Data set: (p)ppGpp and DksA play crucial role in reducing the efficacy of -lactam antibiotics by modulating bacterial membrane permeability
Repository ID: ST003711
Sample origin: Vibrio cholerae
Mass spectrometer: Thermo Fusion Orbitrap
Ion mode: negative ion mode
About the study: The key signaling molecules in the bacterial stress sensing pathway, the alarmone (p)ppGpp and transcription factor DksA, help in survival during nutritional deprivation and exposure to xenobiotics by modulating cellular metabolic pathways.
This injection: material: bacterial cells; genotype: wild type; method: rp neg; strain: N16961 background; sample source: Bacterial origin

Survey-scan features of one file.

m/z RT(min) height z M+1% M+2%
159.894 2.68 3.5e3 - - -
136.894 2.68 3.4e3 - - -
297.862 2.68 3.4e3 - - -
182.919 2.68 3.1e3 - - -
116.921 2.68 2.8e3 - - -
151.040 2.68 2.7e3 - - -
125.024 2.68 2.6e3 - - -
90.995 2.71 1.2e4 - - -
142.996 2.71 1.0e4 - - -
325.901 2.71 6.7e3 - - -
214.893 2.71 3.4e3 - - -
282.841 2.71 3.4e3 - - -
323.900 2.74 1.0e4 - - -
197.852 2.74 3.4e3 - - -
196.885 2.74 3.0e3 - - -
374.907 2.74 2.8e3 - - -
276.018 2.77 2.5e4 - - -
321.015 2.77 1.9e4 - - -
389.003 2.77 1.4e4 - - -
342.997 2.77 9.7e3 - - -
278.018 2.77 7.4e3 - - -
370.998 2.77 7.1e3 - - -
145.942 2.77 6.1e3 - - -
172.830 2.77 5.7e3 - - -
134.988 2.77 5.2e3 - - -
257.919 2.77 4.1e3 - - -
141.019 2.77 3.8e3 - - -
217.119 2.77 3.2e3 - - -
138.860 2.77 2.5e3 - - -
90.952 2.77 2.1e3 - - -
119.947 2.79 3.2e4 - - -
164.947 2.79 8.2e3 - - -
114.990 2.79 5.2e3 - - -
229.083 2.79 5.1e3 - - -
173.118 2.79 3.9e3 - - -
112.004 2.79 3.9e3 - - -
344.005 2.79 3.8e3 - - -
226.901 2.79 2.8e3 - - -
130.087 2.79 2.6e3 - - -
200.056 2.82 1.4e4 - - -
91.011 2.82 1.3e4 - - -
90.993 2.82 1.3e4 - - -
258.952 2.82 3.4e3 - - -
324.908 2.82 3.1e3 - - -
257.955 2.82 2.7e3 - - -
105.019 2.85 2.9e4 - - -
72.993 2.85 2.1e4 - - -
220.147 2.85 8.6e3 - - -
242.011 2.85 7.0e3 - - -
148.061 2.85 6.6e3 - - -
664.057 2.85 6.4e3 - - -
634.130 2.85 6.1e3 - - -
327.877 2.85 3.7e3 - - -
259.001 2.85 3.5e3 - - -
183.913 2.85 2.9e3 - - -
232.932 2.88 9.7e3 - - -
174.023 2.88 8.7e3 - - -
114.019 2.88 5.4e3 - - -
391.888 2.88 5.0e3 - - -
196.944 2.88 4.9e3 - - -
262.912 2.88 4.9e3 - - -
257.918 2.88 3.3e3 - - -
214.893 2.88 3.1e3 - - -
263.856 2.88 3.0e3 - - -
177.040 2.91 5.5e3 - - -
173.007 2.91 5.0e3 - - -
370.886 2.91 4.3e3 - - -
156.895 2.91 3.1e3 - - -
700.078 2.91 2.8e3 - - -
257.078 2.94 2.6e4 1 12 -
146.923 2.94 2.3e4 - - -
90.994 2.94 1.1e4 - - -
389.037 2.94 9.8e3 - - -
212.885 2.94 4.6e3 - - -
377.005 2.94 4.0e3 - - -
95.025 2.94 3.1e3 - - -
103.040 2.97 2.5e4 - - -
322.053 2.97 1.7e4 1 25 -
201.038 2.97 1.4e4 - - -
76.012 2.97 7.5e3 - - -
218.028 2.97 6.1e3 - - -
266.851 2.97 4.2e3 - - -
286.908 2.97 4.0e3 - - -
105.936 2.97 2.7e3 - - -
311.852 2.97 2.3e3 - - -
91.014 3.00 1.7e4 - - -
162.982 3.00 1.7e4 - - -
288.073 3.00 1.6e4 - - -
91.235 3.00 1.0e4 - - -
90.773 3.00 9.2e3 - - -
205.035 3.00 6.8e3 - - -
143.865 3.00 6.4e3 - - -
118.992 3.00 6.2e3 - - -
240.903 3.00 5.0e3 - - -
289.104 3.00 4.6e3 - - -
182.919 3.00 4.4e3 - - -
169.834 3.00 4.3e3 - - -
118.933 3.00 2.8e3 - - -
110.985 3.00 2.7e3 - - -
613.153 3.00 2.7e3 - - -
143.108 3.00 2.6e3 - - -
228.963 3.00 2.4e3 - - -
252.997 3.03 1.6e4 - - -
263.890 3.03 1.2e4 - - -
215.887 3.03 1.2e4 - - -
281.950 3.03 1.1e4 - - -
261.893 3.03 1.1e4 - - -
251.864 3.03 9.4e3 - - -
235.945 3.03 7.4e3 - - -
225.916 3.03 6.8e3 - - -
217.884 3.03 5.7e3 - - -
209.935 3.03 4.9e3 - - -
388.874 3.03 4.5e3 - - -
313.872 3.03 4.3e3 - - -
677.091 3.03 3.9e3 - - -
433.837 3.03 3.9e3 - - -
264.935 3.03 3.3e3 - - -
196.922 3.03 3.1e3 - - -
164.035 3.03 2.8e3 - - -
655.109 3.06 8.2e3 - - -
162.042 3.06 5.5e3 - - -
229.937 3.06 5.2e3 - - -
149.024 3.06 4.6e3 - - -
237.898 3.06 3.4e3 - - -
732.045 3.06 3.2e3 - - -
633.127 3.09 2.3e4 - - -
127.015 3.09 2.0e4 - - -
268.044 3.09 1.9e4 - - -
141.868 3.09 1.1e4 - - -
298.974 3.09 4.4e3 - - -
250.921 3.09 3.8e3 - - -
665.063 3.09 3.3e3 - - -
292.870 3.09 2.5e3 - - -
218.067 3.12 1.3e4 - - -
98.025 3.12 8.8e3 - - -
209.949 3.12 6.4e3 - - -
361.872 3.12 6.1e3 - - -
393.850 3.12 4.7e3 - - -
263.071 3.12 4.3e3 - - -
670.165 3.12 4.3e3 - - -
342.825 3.12 3.1e3 - - -
228.905 3.15 3.2e3 - - -
172.098 3.15 2.4e3 - - -
218.049 3.18 8.5e3 - - -
443.831 3.18 5.8e3 - - -
261.813 3.18 3.0e3 - - -
174.059 3.18 2.9e3 - - -
511.792 3.18 2.6e3 - - -
104.954 3.21 1.7e4 - - -
311.100 3.21 1.3e4 - - -
91.235 3.21 8.3e3 - - -
90.774 3.21 5.9e3 - - -
257.955 3.21 3.7e3 - - -
147.939 3.21 3.4e3 - - -
177.845 3.21 3.2e3 - - -
275.906 3.24 1.1e4 - - -
186.934 3.24 5.0e3 - - -
288.937 3.24 3.3e3 - - -
139.003 3.24 3.2e3 - - -
179.842 3.24 2.0e3 - - -
91.014 3.27 1.6e4 - - -
136.863 3.27 1.4e4 - - -
236.927 3.27 1.3e4 - - -
196.944 3.27 5.6e3 - - -
181.917 3.27 4.6e3 - - -
141.019 3.27 4.0e3 - - -
225.927 3.27 3.9e3 - - -
357.873 3.27 3.9e3 - - -
209.927 3.27 3.7e3 - - -
255.922 3.27 3.4e3 - - -
223.840 3.30 7.2e3 - - -
209.067 3.30 6.6e3 - - -
343.867 3.30 4.9e3 - - -
146.934 3.30 4.5e3 - - -
104.928 3.30 4.1e3 - - -
456.879 3.30 3.4e3 - - -
269.907 3.30 3.1e3 - - -
387.115 3.30 3.1e3 - - -
140.035 3.30 2.9e3 - - -
338.859 3.30 2.6e3 - - -
237.924 3.30 2.3e3 - - -
334.880 3.33 4.1e3 - - -
365.849 3.33 4.1e3 - - -
501.912 3.33 3.8e3 - - -
257.919 3.33 3.3e3 - - -
91.011 3.35 1.2e4 - - -
302.899 3.35 5.9e3 - - -
167.837 3.35 5.6e3 - - -
304.914 3.35 5.2e3 - - -
401.016 3.35 4.1e3 - - -
305.861 3.35 3.6e3 - - -
456.861 3.35 3.6e3 - - -
138.860 3.35 3.1e3 - - -
110.025 3.35 2.4e3 - - -
371.901 3.38 2.5e4 - - -
367.907 3.38 5.0e3 - - -
199.098 3.38 4.0e3 - - -
325.907 3.38 3.4e3 - - -
377.006 3.38 2.9e3 - - -
277.012 3.38 2.7e3 - - -
117.929 3.41 2.8e4 - - -
112.999 3.41 1.9e4 - - -
188.933 3.41 1.2e4 - - -
161.850 3.41 1.1e4 - - -
90.995 3.41 1.1e4 - - -
192.933 3.41 4.2e3 - - -
410.813 3.41 4.1e3 - - -
369.861 3.41 3.7e3 - - -
292.870 3.41 3.2e3 - - -
264.935 3.41 3.2e3 - - -
134.047 3.44 3.2e4 - - -
102.019 3.44 2.8e4 - - -
209.834 3.44 1.8e4 - - -
138.907 3.44 5.0e3 - - -
263.856 3.44 3.4e3 - - -
247.885 3.44 3.2e3 - - -
221.843 3.47 3.4e4 - - -
192.929 3.47 3.1e4 - - -
90.993 3.47 1.6e4 - - -
144.943 3.47 8.2e3 - - -
291.884 3.47 3.9e3 - - -
303.896 3.47 3.7e3 - - -
282.841 3.47 3.6e3 - - -
181.947 3.47 3.1e3 - - -
292.909 3.50 8.0e3 - - -
332.147 3.50 5.9e3 - - -
511.853 3.50 3.7e3 - - -
186.930 3.50 3.6e3 - - -
460.821 3.50 2.4e3 - - -
229.874 3.53 2.2e4 - - -
213.004 3.53 1.7e4 - - -
439.889 3.53 9.3e3 - - -
375.844 3.53 8.7e3 - - -
193.035 3.53 4.9e3 - - -
165.844 3.53 2.9e3 - - -
136.894 3.53 2.9e3 - - -
126.031 3.53 2.6e3 - - -
657.134 3.56 6.9e3 - - -
786.176 3.56 5.0e3 - - -
403.879 3.56 4.9e3 - - -
307.896 3.56 4.6e3 - - -
343.906 3.56 3.8e3 - - -
401.852 3.56 3.5e3 - - -
176.960 3.56 3.0e3 - - -
188.056 3.59 2.9e4 - - -
170.046 3.59 2.0e4 - - -
159.030 3.59 1.4e4 - - -
155.010 3.59 4.9e3 - - -
392.869 3.59 4.6e3 - - -
92.010 3.59 3.4e3 - - -
365.849 3.59 3.2e3 - - -
620.054 3.59 3.0e3 - - -
311.944 3.59 2.9e3 - - -
332.922 3.59 2.7e3 - - -
679.099 3.62 1.3e4 - - -
689.088 3.62 1.1e4 - - -
388.891 3.62 6.4e3 - - -
324.881 3.62 5.7e3 - - -
700.078 3.62 4.8e3 - - -
157.863 3.62 4.7e3 - - -
507.876 3.62 4.2e3 - - -
159.007 3.62 3.4e3 - - -
95.025 3.62 3.2e3 - - -
91.055 3.62 2.5e3 - - -
102.019 3.65 3.1e4 - - -
375.878 3.65 1.5e4 - - -
297.827 3.65 5.7e3 - - -
346.056 3.65 4.8e3 - - -
216.937 3.65 3.4e3 - - -
463.896 3.65 3.1e3 - - -
308.916 3.65 3.1e3 - - -
282.880 3.65 3.1e3 - - -
130.957 3.65 3.1e3 - - -
123.009 3.68 8.6e3 - - -
233.947 3.68 4.6e3 - - -
330.899 3.68 3.9e3 - - -
199.098 3.68 3.8e3 - - -
223.902 3.68 3.4e3 - - -
240.911 3.68 3.3e3 - - -
387.876 3.68 3.2e3 - - -
169.050 3.68 2.5e3 - - -
103.920 3.71 1.2e4 - - -
199.887 3.71 7.4e3 - - -
161.876 3.71 5.8e3 - - -
302.136 3.71 5.7e3 - - -
680.101 3.71 3.8e3 - - -
256.921 3.71 3.7e3 - - -
125.024 3.71 3.3e3 - - -
690.091 3.71 3.2e3 - - -
301.918 3.71 2.6e3 - - -
378.098 3.74 1.1e4 - - -
212.885 3.74 4.5e3 - - -
163.839 3.74 4.2e3 - - -
222.830 3.74 3.7e3 - - -
259.130 3.77 2.6e4 - - -
127.040 3.77 1.7e4 - - -
307.891 3.77 1.6e4 - - -
146.961 3.77 1.3e4 - - -
158.847 3.77 1.1e4 - - -
446.906 3.77 4.6e3 - - -
168.949 3.77 4.0e3 - - -
479.869 3.77 3.9e3 - - -
286.908 3.77 3.4e3 - - -
174.829 3.77 2.6e3 - - -
183.027 3.80 2.7e4 - - -
464.098 3.80 1.5e4 - - -
185.866 3.80 1.1e4 - - -
200.018 3.80 1.0e4 - - -
320.904 3.80 5.9e3 - - -
178.087 3.80 5.3e3 - - -
111.009 3.80 3.8e3 - - -
159.982 3.80 3.3e3 - - -
209.927 3.80 3.2e3 - - -
195.855 3.80 3.0e3 - - -
91.011 3.83 1.4e4 - - -
136.910 3.83 1.2e4 - - -
136.863 3.83 1.2e4 - - -
91.235 3.83 6.6e3 - - -
257.919 3.83 4.1e3 - - -
257.955 3.83 3.8e3 - - -
391.888 3.83 3.7e3 - - -
71.050 3.83 3.2e3 - - -
112.040 3.83 2.8e3 - - -
91.014 3.86 1.8e4 - - -
357.105 3.86 1.2e4 - - -
113.000 3.86 9.6e3 - - -
460.856 3.86 5.4e3 - - -
128.959 3.89 2.4e4 - - -
90.993 3.89 1.7e4 - - -
217.119 3.91 3.2e4 - - -
245.114 3.91 3.2e4 - - -
413.005 3.91 2.0e4 - - -
135.031 3.91 1.1e4 - - -
177.040 3.91 8.0e3 - - -
238.109 3.91 5.7e3 - - -
91.014 3.94 1.8e4 - - -
593.156 3.94 6.5e3 - - -
535.618 3.94 5.6e3 - - -
376.067 3.97 2.5e4 - - -
385.108 3.97 9.9e3 - - -
155.071 3.97 3.5e3 - - -
169.087 3.97 2.8e3 - - -
141.019 4.00 4.5e3 - - -
530.866 4.00 4.3e3 - - -
368.890 4.00 3.8e3 - - -
266.851 4.00 3.0e3 - - -
438.584 4.03 2.3e4 2 31 -
197.808 4.03 1.9e4 - - -
603.661 4.03 1.5e4 - - -
289.886 4.03 6.3e3 - - -
604.163 4.03 5.1e3 - - -
575.600 4.03 4.5e3 - - -
306.077 4.03 4.3e3 - - -
492.806 4.03 4.0e3 - - -
393.850 4.03 3.6e3 - - -
159.007 4.03 3.5e3 - - -
180.900 4.06 2.8e4 - - -
332.147 4.06 1.9e4 - - -
500.096 4.06 1.7e4 - - -
195.811 4.06 1.6e4 - - -
126.881 4.06 9.9e3 - - -
76.012 4.06 5.2e3 - - -
201.113 4.06 3.9e3 - - -
263.956 4.06 3.8e3 - - -
212.885 4.06 3.4e3 - - -
94.011 4.06 2.6e3 - - -
91.014 4.09 2.1e4 - - -
522.078 4.09 6.5e3 - - -
166.833 4.09 5.2e3 - - -
255.922 4.09 4.2e3 - - -
201.889 4.09 4.1e3 - - -
186.934 4.09 3.0e3 - - -
251.079 4.12 3.2e4 - - -
136.863 4.12 1.3e4 - - -
130.051 4.12 1.1e4 - - -
159.879 4.12 8.2e3 - - -
421.884 4.12 6.3e3 - - -
356.831 4.12 4.4e3 - - -
332.922 4.12 3.4e3 - - -
235.909 4.12 3.4e3 - - -
342.948 4.12 2.8e3 - - -
91.235 4.15 7.1e3 - - -
142.975 4.15 5.3e3 - - -
208.936 4.15 5.0e3 - - -
361.872 4.15 5.0e3 - - -
244.986 4.15 4.8e3 - - -
387.115 4.15 4.5e3 - - -
161.842 4.15 4.2e3 - - -
104.928 4.15 3.5e3 - - -
171.030 4.18 1.6e4 - - -
147.012 4.18 1.1e4 - - -
238.937 4.18 4.0e3 - - -
308.916 4.18 3.8e3 - - -
146.933 4.18 3.8e3 - - -
281.854 4.18 3.7e3 - - -
442.894 4.18 3.1e3 - - -
259.023 4.18 2.9e3 - - -
387.876 4.18 2.8e3 - - -
304.909 4.18 2.7e3 - - -
83.050 4.21 3.3e4 - - -
